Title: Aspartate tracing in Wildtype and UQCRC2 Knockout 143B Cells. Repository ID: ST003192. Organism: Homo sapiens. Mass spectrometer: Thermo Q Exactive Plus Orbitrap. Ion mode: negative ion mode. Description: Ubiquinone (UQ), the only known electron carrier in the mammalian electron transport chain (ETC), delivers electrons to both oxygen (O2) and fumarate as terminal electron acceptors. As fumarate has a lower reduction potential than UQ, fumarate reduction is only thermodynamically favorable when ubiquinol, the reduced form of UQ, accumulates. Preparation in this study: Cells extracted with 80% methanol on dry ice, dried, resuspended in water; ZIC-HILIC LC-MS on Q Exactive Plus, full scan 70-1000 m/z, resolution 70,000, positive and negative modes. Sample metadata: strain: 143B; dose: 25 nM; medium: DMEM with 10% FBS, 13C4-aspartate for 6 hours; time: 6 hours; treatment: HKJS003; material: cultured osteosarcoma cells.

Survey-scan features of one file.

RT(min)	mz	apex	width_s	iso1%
14.35	170.899	2.6e4	18	-
14.37	162.959	2.9e4	13	-
14.37	159.892	2.7e4	18	-
14.37	187.106	2.5e4	16	-
14.42	194.939	4.3e4	182	-
14.42	138.065	3.7e4	6	-
14.42	178.086	2.4e4	7	-
14.42	109.064	2.3e4	6	-
14.44	131.035	9.8e4	6	-
14.44	149.046	4.9e4	16	-
14.44	144.055	4.3e4	16	-
14.44	116.024	3.7e4	6	-
14.44	146.035	3.6e4	15	-
14.44	166.061	3.4e4	15	-
14.44	164.045	3.2e4	7	-
14.44	184.097	3.0e4	10	-
14.44	214.926	2.6e4	7	-
14.44	165.054	2.4e4	15	-
14.44	99.080	2.4e4	12	-
14.47	101.023	2.2e5	12	-
14.47	157.129	6.1e4	12	-
14.47	156.894	3.0e4	20	-
14.47	211.169	3.0e4	7	-
14.47	152.045	2.9e4	15	-
14.47	133.064	2.8e4	18	-
14.47	186.084	2.7e4	10	-
14.47	126.091	2.7e4	6	-
14.49	74.992	1.6e5	230	-
14.49	157.115	6.6e4	20	-
14.49	91.930	3.0e4	19	-
14.49	111.080	2.9e4	7	-
14.49	176.935	2.7e4	13	-
14.49	178.883	2.5e4	18	-
14.49	78.965	2.4e4	6	-
14.49	142.094	2.4e4	9	-
14.52	195.032	2.3e4	10	-
14.54	144.065	3.6e4	60	-
14.54	196.928	3.2e4	76	-
14.57	206.046	3.9e4	86	-
14.57	158.943	3.7e4	153	-
14.59	94.036	2.0e5	51	-
14.59	90.922	4.1e4	82	-
14.59	156.102	3.4e4	47	-
14.59	108.020	3.3e4	32	-
14.59	162.959	2.5e4	10	-
14.59	225.089	2.4e4	16	-
14.61	122.035	1.9e5	16	-
14.61	82.028	1.8e5	32	-
14.61	136.050	1.7e5	15	-
14.61	131.035	1.6e5	9	-
14.61	121.051	1.5e5	25	-
14.61	130.040	1.4e5	19	-
14.61	118.040	1.4e5	19	-
14.61	163.061	1.3e5	23	-
14.61	92.024	1.3e5	23	-
14.61	107.024	1.1e5	15	-
14.61	124.050	1.0e5	12	-
14.61	107.043	9.3e4	19	-
14.61	162.066	8.7e4	16	-
14.61	147.066	8.7e4	18	-
14.61	189.077	7.6e4	18	-
14.61	144.055	7.0e4	22	-
14.61	93.008	6.5e4	13	-
14.61	160.050	6.4e4	19	-
14.61	187.061	6.4e4	22	-
14.61	172.062	6.3e4	18	-
14.61	116.024	5.7e4	13	-
14.61	146.035	5.5e4	22	-
14.61	173.046	5.3e4	25	-
14.61	164.045	5.2e4	9	-
14.61	156.055	4.6e4	10	-
14.61	198.077	4.4e4	42	-
14.61	228.088	4.0e4	12	-
14.61	183.066	3.9e4	25	-
14.61	174.066	3.6e4	9	-
14.61	178.061	3.3e4	12	-
14.61	210.077	3.3e4	15	-
14.61	140.045	3.2e4	10	-
14.61	212.093	3.1e4	7	-
14.61	135.030	3.0e4	6	-
14.61	96.055	2.9e4	7	-
14.61	135.019	2.8e4	6	-
14.61	137.890	2.8e4	19	-
14.61	153.054	2.8e4	6	-
14.61	111.055	2.8e4	12	-
14.61	158.046	2.7e4	6	-
14.61	158.071	2.7e4	7	-
14.61	120.019	2.4e4	9	-
14.64	101.023	2.5e5	19	-
14.64	116.070	2.5e5	67	-
14.64	157.129	6.2e4	9	-
14.64	190.072	3.8e4	16	-
14.64	184.062	3.6e4	12	-
14.64	188.057	3.6e4	6	-
14.64	137.096	3.0e4	20	-
14.64	196.928	2.7e4	12	-
14.64	150.055	2.6e4	23	-
14.64	186.157	2.4e4	13	-
14.66	81.044	7.7e4	19	-
14.66	99.019	6.7e4	34	-
14.66	166.061	4.9e4	12	-
14.66	152.045	4.5e4	12	-
14.66	97.039	4.4e4	22	-
14.66	216.088	4.1e4	15	-
14.66	139.050	4.0e4	22	-
14.66	150.030	4.0e4	16	-
14.66	134.071	3.6e4	12	-
14.66	135.055	3.6e4	20	-
14.66	116.932	3.3e4	9	-
14.66	126.029	3.2e4	18	-
14.66	127.050	3.2e4	20	-
14.66	159.893	2.6e4	13	-
14.69	145.051	2.5e5	18	-
14.69	148.050	2.4e5	16	-
14.69	134.035	1.7e5	16	-
14.69	91.029	1.6e5	23	-
14.69	120.055	1.5e5	29	-
14.69	105.044	1.2e5	18	-
14.69	150.066	1.2e5	16	-
14.69	133.051	1.2e5	18	-
14.69	175.061	1.1e5	16	-
14.69	123.055	9.5e4	32	-
14.69	125.034	9.3e4	13	-
14.69	108.019	8.6e4	13	-
14.69	82.040	8.4e4	28	-
14.69	137.034	8.4e4	25	-
14.69	149.046	7.9e4	16	-
14.69	110.035	7.8e4	12	-
14.69	186.077	7.2e4	25	-
14.69	146.071	6.8e4	18	-
14.69	119.024	6.3e4	19	-
14.69	133.039	6.0e4	15	-
14.69	202.072	5.9e4	22	-
14.69	177.077	5.8e4	23	-
14.69	113.034	4.8e4	35	-
14.69	123.019	4.8e4	19	-
14.69	108.055	4.5e4	9	-
14.69	201.077	4.4e4	20	-
14.69	151.050	4.3e4	20	-
14.69	213.088	4.2e4	6	-
14.69	152.070	3.4e4	54	-
14.69	161.082	3.0e4	15	-
14.69	119.060	2.8e4	12	-
14.69	179.055	2.8e4	26	-
14.69	199.061	2.8e4	7	-
14.69	143.034	2.7e4	20	-
14.69	126.018	2.6e4	15	-
14.69	214.188	2.5e4	16	-
14.69	200.093	2.5e4	7	-
14.71	98.023	2.1e5	23	-
14.71	176.935	2.4e4	7	-
14.74	141.091	2.2e5	115	-
14.74	88.002	3.3e4	127	-
14.74	144.065	2.9e4	23	-
14.74	197.154	2.7e4	44	-
14.74	77.968	2.6e4	31	-
14.74	105.018	2.4e4	9	-
14.74	166.086	2.4e4	12	-
14.76	91.021	2.5e5	6	-
14.76	87.044	1.7e5	7	-
14.76	131.035	9.1e4	6	-
14.76	127.039	3.9e4	107	-
14.79	216.928	3.2e4	7	-
14.79	201.149	2.5e4	9	-
14.81	159.101	1.4e5	473	-
14.83	172.097	2.8e4	12	-
14.83	149.059	2.6e4	13	-
14.83	235.133	2.5e4	6	-
14.86	299.258	4.0e4	6	-
14.86	216.088	3.0e4	6	-
14.86	99.080	2.4e4	9	-
14.86	195.138	2.3e4	12	-
14.88	136.050	8.2e4	9	-
14.88	157.115	5.7e4	6	-
14.88	192.102	4.0e4	32	-
14.88	172.976	3.3e4	60	-
14.88	156.138	2.9e4	29	-
14.88	152.045	2.4e4	6	-
14.91	75.993	2.4e4	20	-
14.93	216.928	2.8e4	19	-
14.93	159.893	2.6e4	20	-
14.96	98.023	1.8e5	15	-
14.98	136.995	2.6e4	7	-
14.98	184.097	2.4e4	13	-
15.00	130.058	2.4e4	10	-
15.03	91.021	2.6e5	9	-
15.03	160.050	3.1e4	9	-
15.03	144.073	3.1e4	50	-
15.03	196.928	2.6e4	19	-
15.05	99.924	1.7e5	67	-
15.05	87.044	1.6e5	10	-
15.05	127.050	2.7e4	10	-
15.05	165.054	2.5e4	7	-
15.08	146.045	5.1e4	16	-
15.10	141.091	1.9e5	10	-
15.10	116.932	3.3e4	22	-
15.13	110.035	3.7e4	10	-
15.13	133.086	3.1e4	22	-
15.15	156.894	3.0e4	38	-
15.15	133.013	2.8e4	19	-
15.17	145.061	4.5e4	6	-
15.17	181.086	3.3e4	101	-
15.17	153.054	3.0e4	29	-
15.17	105.018	2.6e4	22	-
15.20	157.115	6.0e4	29	-
15.20	114.935	3.8e4	63	-
15.20	136.995	2.9e4	15	-
15.20	84.008	2.7e4	20	-
15.20	218.851	2.5e4	10	-
15.20	72.008	2.4e4	19	-
15.20	120.044	2.4e4	6	-
15.22	118.925	1.6e5	140	-
15.22	116.932	2.9e4	13	-
15.22	160.891	2.7e4	29	-
15.27	94.992	2.5e5	102	-
15.27	145.050	1.6e5	7	-
15.27	131.034	8.1e4	10	-
15.27	175.061	6.3e4	15	-
15.27	147.066	4.4e4	9	-
15.27	137.096	3.1e4	93	-
15.27	174.066	2.8e4	6	-
15.27	139.050	2.7e4	16	-
15.27	141.018	2.4e4	6	-
15.30	101.023	2.4e5	23	-
15.30	105.033	3.9e4	79	-
15.30	99.007	3.8e4	13	-
15.30	133.064	2.8e4	28	-
15.32	176.894	4.1e4	79	-
15.32	116.931	3.9e4	10	-
15.32	75.993	2.7e4	34	-
15.32	149.059	2.4e4	9	-
15.37	91.021	2.6e5	13	-
15.37	144.065	3.2e4	35	-
15.37	150.055	3.0e4	38	-
15.37	105.018	2.7e4	29	-
15.37	198.112	2.4e4	7	-
15.39	109.028	2.7e4	31	-
15.42	110.999	4.6e4	99	-
15.42	133.086	3.2e4	31	-
15.44	94.992	2.5e5	9	-
15.44	122.035	1.4e5	7	-
15.44	134.035	9.9e4	23	-
15.44	131.034	9.7e4	16	-
15.44	175.061	7.7e4	6	-
15.44	189.077	5.5e4	16	-
15.44	108.019	5.4e4	6	-
15.44	110.034	5.2e4	4	-
15.44	186.077	5.1e4	6	-
15.44	146.035	4.4e4	6	-
15.44	119.024	4.3e4	9	-
15.44	160.050	3.8e4	16	-
15.44	162.066	3.4e4	12	-
15.44	173.046	3.3e4	6	-
15.44	149.046	3.2e4	6	-
15.47	87.044	1.8e5	16	-
15.47	133.039	3.4e4	10	-
15.47	179.070	2.4e4	18	-
15.49	94.036	2.0e5	29	-
15.49	187.106	2.7e4	7	-
15.49	211.169	2.4e4	16	-
15.51	99.924	1.7e5	18	-
15.51	214.070	3.8e4	35	-
15.51	149.059	3.1e4	6	-
15.51	178.883	2.7e4	13	-
15.51	194.914	2.5e4	41	-
15.54	129.054	2.6e5	7	-
15.54	98.023	2.1e5	38	-
15.54	110.035	3.4e4	7	-
15.54	197.154	3.1e4	35	-
15.56	165.054	2.7e4	10	-
15.56	146.045	2.4e4	7	-
15.59	141.091	2.0e5	45	-
15.59	168.910	3.1e4	159	-
15.59	195.138	2.7e4	10	-
15.59	186.084	2.6e4	19	-
15.59	147.066	2.4e4	6	-
15.61	133.064	3.1e4	16	-
15.61	164.115	2.9e4	76	-
15.66	77.968	3.3e4	95	-
15.66	270.888	2.8e4	40	-
15.66	72.008	2.5e4	15	-
15.66	122.966	2.3e4	7	-
15.68	91.021	2.6e5	7	-
15.68	157.129	5.3e4	10	-
15.68	116.932	3.5e4	16	-
15.71	152.070	3.5e4	66	-
15.71	146.035	2.6e4	6	-
15.73	99.924	1.8e5	9	-
15.73	97.039	2.9e4	7	-
15.73	178.883	2.3e4	7	-
15.76	87.044	1.8e5	28	-
15.76	78.965	2.7e4	12	-
15.76	130.058	2.7e4	26	-
15.76	142.094	2.6e4	15	-
15.76	158.943	2.4e4	15	-
15.83	108.020	4.0e4	23	-
15.83	160.891	3.0e4	15	-
15.83	119.034	2.5e4	13	-
15.83	126.091	2.4e4	10	-
15.83	198.113	2.4e4	15	-
15.86	98.023	2.0e5	7	-
15.86	177.077	3.5e4	12	-
15.86	218.851	3.1e4	29	-
15.88	120.044	2.6e4	7	-
15.90	184.097	3.0e4	35	-
15.90	152.982	2.4e4	25	-
15.93	91.021	2.6e5	6	-
15.93	98.023	1.9e5	16	-
15.93	157.129	5.2e4	6	-
15.93	116.034	3.9e4	74	-
15.93	172.976	3.3e4	29	-
15.93	105.018	3.2e4	19	-
15.93	162.959	2.8e4	15	-
15.93	126.030	2.5e4	23	-
15.93	164.107	2.5e4	13	-
15.95	108.019	5.2e4	16	-
15.95	97.039	3.0e4	10	-
15.95	138.066	2.9e4	9	-
15.95	116.024	2.7e4	9	-
15.95	105.934	2.5e4	16	-
15.95	135.055	2.5e4	18	-
16.00	144.065	3.0e4	23	-
16.03	131.035	1.1e5	4	-
16.03	110.034	4.8e4	16	-
16.03	146.035	4.1e4	12	-
16.03	160.050	4.1e4	10	-
16.03	133.039	3.8e4	18	-
16.03	173.045	3.7e4	10	-
16.03	123.019	3.5e4	9	-
16.03	152.045	3.4e4	7	-
16.03	88.003	3.0e4	19	-
16.03	127.050	3.0e4	15	-
16.03	228.088	3.0e4	4	-
16.03	146.965	2.8e4	7	-
16.05	118.925	2.0e5	57	-
16.05	133.051	6.4e4	28	-
16.05	157.114	5.6e4	16	-
16.05	157.129	5.3e4	7	-
16.07	119.024	4.5e4	15	-
16.07	136.995	2.6e4	7	-
16.10	179.070	2.7e4	12	-
16.10	164.115	2.6e4	20	-
16.12	75.993	2.8e4	18	-
16.12	195.138	2.8e4	9	-
16.15	105.054	2.9e4	23	-
16.17	94.036	2.3e5	57	-
16.17	152.982	2.9e4	19	-
16.20	143.034	3.0e4	19	-
16.20	165.055	2.9e4	18	-
16.20	198.112	2.6e4	6	-
16.22	91.021	2.6e5	20	-
16.22	87.044	1.9e5	10	-
16.24	146.071	4.8e4	7	-
16.24	146.035	4.8e4	10	-
16.24	116.932	4.7e4	38	-
16.24	172.062	4.6e4	7	-
16.24	108.055	2.7e4	7	-
16.24	205.072	2.6e4	7	-
16.27	83.024	1.9e5	9	-
16.27	91.029	1.5e5	13	-
16.27	131.035	1.3e5	9	-
16.27	136.050	1.2e5	12	-
16.27	133.051	1.1e5	10	-
16.27	108.019	7.4e4	9	-
16.27	125.034	6.5e4	9	-
16.27	157.129	6.2e4	13	-
16.27	110.035	5.3e4	12	-
16.27	144.055	5.2e4	9	-
16.27	202.072	5.0e4	7	-
16.27	149.046	4.8e4	7	-
16.27	164.045	4.4e4	7	-
16.27	177.077	4.4e4	7	-
16.27	150.030	4.3e4	6	-
16.27	178.061	3.8e4	6	-
16.27	173.046	3.7e4	12	-
16.27	190.072	3.5e4	6	-
16.27	197.154	3.2e4	19	-
16.27	191.056	3.0e4	6	-
16.27	228.088	3.0e4	7	-
16.27	152.045	3.0e4	10	-
16.27	183.066	2.7e4	12	-
16.27	126.018	2.6e4	6	-
16.27	134.071	2.5e4	9	-
16.32	138.909	4.0e4	115	-
16.32	162.956	3.9e4	25	-
16.34	157.115	6.3e4	4	-
16.34	157.130	3.5e4	9	-
16.37	141.018	2.7e4	6	-
16.39	159.892	2.4e4	6	-
16.44	179.056	3.6e4	7	-
16.44	228.088	2.8e4	4	-
16.44	225.089	2.7e4	4	-
16.44	164.115	2.6e4	9	-
